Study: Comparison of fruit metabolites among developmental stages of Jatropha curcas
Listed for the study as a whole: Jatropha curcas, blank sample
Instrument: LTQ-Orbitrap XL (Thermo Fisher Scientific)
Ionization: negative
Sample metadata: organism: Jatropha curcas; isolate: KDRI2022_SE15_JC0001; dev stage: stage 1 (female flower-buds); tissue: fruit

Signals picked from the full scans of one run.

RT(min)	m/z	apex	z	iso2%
5.92	537.122	2.3e5	-	-
5.92	711.183	2.2e5	-	-
5.92	340.088	2.0e5	-	-
5.92	517.140	1.8e5	-	-
5.92	479.125	1.6e5	-	-
5.95	371.083	8.4e5	1	-
5.95	329.072	7.5e5	1	-
5.95	402.125	4.8e5	-	-
5.95	694.240	4.6e5	1	-
5.95	290.064	4.4e5	-	-
5.95	380.059	2.0e5	-	-
5.95	398.098	1.6e5	-	-
5.95	481.063	1.4e5	-	-
5.98	174.046	1.0e6	-	-
5.98	356.106	7.6e5	-	-
5.98	176.043	5.1e5	-	-
5.98	640.222	4.7e5	1	25
5.98	416.109	4.3e5	-	-
5.98	405.088	3.6e5	1	-
5.98	236.046	2.6e5	-	-
5.98	275.053	2.4e5	-	-
5.98	547.203	2.2e5	-	-
5.98	244.023	1.8e5	-	-
5.98	118.051	1.8e5	-	-
5.98	539.138	1.7e5	-	-
5.98	236.041	1.5e5	-	-
5.98	293.028	1.5e5	-	-
6.00	325.125	1.0e6	1	-
6.00	245.043	7.8e5	-	-
6.00	388.146	7.7e5	1	-
6.00	408.127	4.4e5	1	24
6.00	364.138	2.1e5	-	-
6.00	247.040	1.8e5	-	-
6.00	338.157	1.8e5	-	-
6.00	184.075	1.5e5	-	-
6.03	339.141	6.1e5	-	-
6.03	334.127	1.8e5	-	-
6.03	197.022	1.6e5	-	-
6.03	494.208	1.4e5	-	-
6.06	391.109	1.0e6	1	-
6.06	238.093	7.9e5	-	-
6.06	291.048	4.7e5	-	-
6.06	271.067	3.9e5	-	-
6.06	488.162	2.0e5	-	-
6.06	424.989	1.9e5	-	-
6.06	430.156	1.8e5	-	-
6.06	418.156	1.5e5	-	-
6.08	405.125	7.7e5	1	-
6.08	325.077	2.6e5	-	-
6.08	346.091	2.6e5	-	-
6.08	251.041	2.5e5	-	-
6.08	195.054	2.0e5	-	-
6.08	217.048	1.9e5	-	-
6.08	580.209	1.7e5	-	-
6.08	465.146	1.4e5	-	-
6.08	377.130	1.4e5	-	-
6.11	299.062	1.0e6	1	-
6.11	611.203	8.4e5	1	-
6.11	327.057	4.8e5	1	-
6.11	654.246	4.4e5	1	-
6.11	562.198	4.2e5	-	-
6.11	119.035	4.1e5	-	-
6.11	435.135	3.1e5	-	-
6.11	537.167	3.0e5	1	-
6.11	269.046	2.3e5	-	-
6.11	269.057	2.1e5	-	-
6.11	644.217	1.7e5	-	-
6.11	625.183	1.6e5	-	-
6.14	395.096	1.2e6	-	-
6.14	681.209	9.4e5	1	8
6.14	271.055	6.9e5	-	-
6.14	917.298	6.7e5	1	-
6.14	433.119	6.4e5	1	-
6.14	415.145	4.2e5	1	-
6.14	764.256	2.2e5	-	-
6.14	589.102	1.5e5	-	-
6.14	793.238	1.4e5	-	-
6.14	867.275	1.3e5	-	-
6.17	321.963	6.1e5	-	-
6.17	581.193	5.0e5	1	-
6.17	397.093	4.3e5	-	-
6.17	419.140	3.9e5	1	-
6.17	364.125	3.6e5	1	-
6.17	269.044	3.1e5	-	-
6.17	255.072	3.0e5	-	-
6.17	361.099	2.8e5	-	-
6.17	549.178	2.7e5	-	-
6.17	344.102	2.1e5	-	-
6.17	327.093	2.1e5	-	-
6.17	503.161	2.1e5	-	-
6.17	457.096	2.0e5	-	-
6.17	371.119	1.8e5	-	-
6.17	191.056	1.7e5	-	-
6.19	133.026	1.1e6	-	-
6.19	399.025	8.9e5	1	60
6.19	277.023	8.6e5	1	-
6.19	355.088	8.1e5	-	-
6.19	209.067	5.7e5	-	-
6.19	143.035	5.0e5	-	-
6.19	113.025	4.7e5	-	-
6.19	365.085	3.6e5	-	-
6.19	843.262	3.4e5	1	-
6.19	457.119	2.8e5	1	-
6.19	185.022	2.4e5	-	-
6.19	475.141	2.3e5	-	-
6.19	225.057	1.7e5	-	-
6.22	618.225	7.0e5	1	-
6.22	255.036	6.7e5	1	-
6.22	475.130	4.9e5	1	-
6.22	385.121	4.8e5	-	-
6.22	131.035	2.7e5	-	-
6.22	473.151	2.1e5	-	-
6.22	589.162	2.0e5	1	-
6.22	933.315	2.0e5	-	-
6.22	519.179	1.9e5	-	-
6.22	335.038	1.4e5	-	-
6.22	706.240	1.4e5	1	-
6.25	331.088	1.2e6	1	-
6.25	403.109	1.1e6	1	-
6.25	101.024	8.1e5	-	-
6.25	440.141	6.9e5	1	-
6.25	405.151	6.7e5	-	-
6.25	242.052	6.2e5	-	-
6.25	677.200	5.1e5	1	-
6.25	412.146	4.3e5	1	-
6.25	300.049	4.1e5	-	-
6.25	344.979	2.9e5	-	-
6.25	312.130	2.5e5	-	-
6.25	130.051	2.3e5	-	-
6.25	767.254	2.3e5	-	-
6.25	415.131	1.4e5	-	-
6.28	527.156	1.2e6	-	-
6.28	693.217	9.6e5	1	-
6.28	341.095	9.6e5	-	-
6.28	273.024	7.1e5	-	-
6.28	129.019	7.0e5	-	-
6.28	516.193	5.5e5	1	-
6.28	359.119	5.2e5	1	-
6.28	449.078	4.1e5	-	-
6.28	368.120	3.5e5	-	-
6.28	551.182	3.3e5	-	-
6.28	524.156	3.0e5	1	-
6.28	665.223	3.0e5	-	-
6.28	309.080	2.3e5	-	-
6.28	479.161	2.2e5	-	-
6.28	425.080	1.8e5	-	-
6.28	371.105	1.6e5	-	-
6.28	352.099	1.5e5	-	-
6.28	349.090	1.4e5	-	-
6.28	476.103	1.4e5	-	-
6.30	197.067	6.8e5	1	-
6.30	167.056	3.5e5	-	-
6.30	273.014	3.5e5	-	-
6.30	151.061	2.6e5	-	-
6.30	161.009	2.5e5	-	-
6.30	399.100	2.2e5	-	-
6.30	521.033	2.1e5	-	-
6.30	1189.300	2.1e5	1	-
6.30	447.099	2.0e5	-	-
6.30	383.105	1.9e5	-	-
6.30	649.205	1.9e5	-	-
6.30	596.152	1.7e5	2	-
6.30	292.067	1.7e5	-	-
6.30	211.024	1.7e5	-	-
6.30	461.114	1.6e5	-	-
6.30	367.052	1.6e5	-	-
6.30	162.049	1.6e5	-	-
6.30	225.066	1.5e5	-	-
6.33	635.189	6.0e5	-	-
6.33	301.077	4.6e5	-	-
6.33	487.152	2.3e5	-	-
6.33	278.052	1.4e5	-	-
6.36	459.135	1.1e6	1	-
6.36	679.216	4.9e5	1	-
6.36	373.098	3.7e5	1	-
6.36	449.151	3.3e5	-	-
6.36	506.119	3.0e5	-	-
6.36	338.109	2.5e5	-	-
6.36	401.093	2.0e5	-	-
6.36	1363.474	1.8e5	-	-
6.36	615.140	1.8e5	-	-
6.36	549.130	1.8e5	-	-
6.36	310.078	1.6e5	-	-
6.39	221.030	9.8e5	1	-
6.39	225.025	9.2e5	1	-
6.39	193.035	6.5e5	-	-
6.39	429.147	6.5e5	-	-
6.39	443.126	5.4e5	-	-
6.39	447.135	5.2e5	1	-
6.39	593.156	4.0e5	1	-
6.39	419.140	4.0e5	-	-
6.39	456.172	3.4e5	-	-
6.39	279.053	3.1e5	-	-
6.39	1021.331	2.3e5	-	-
6.39	1355.363	2.1e5	-	-
6.39	233.007	2.0e5	-	-
6.39	351.069	1.7e5	-	-
6.39	539.138	1.7e5	-	-
6.39	491.161	1.6e5	-	-
6.39	329.109	1.4e5	-	-
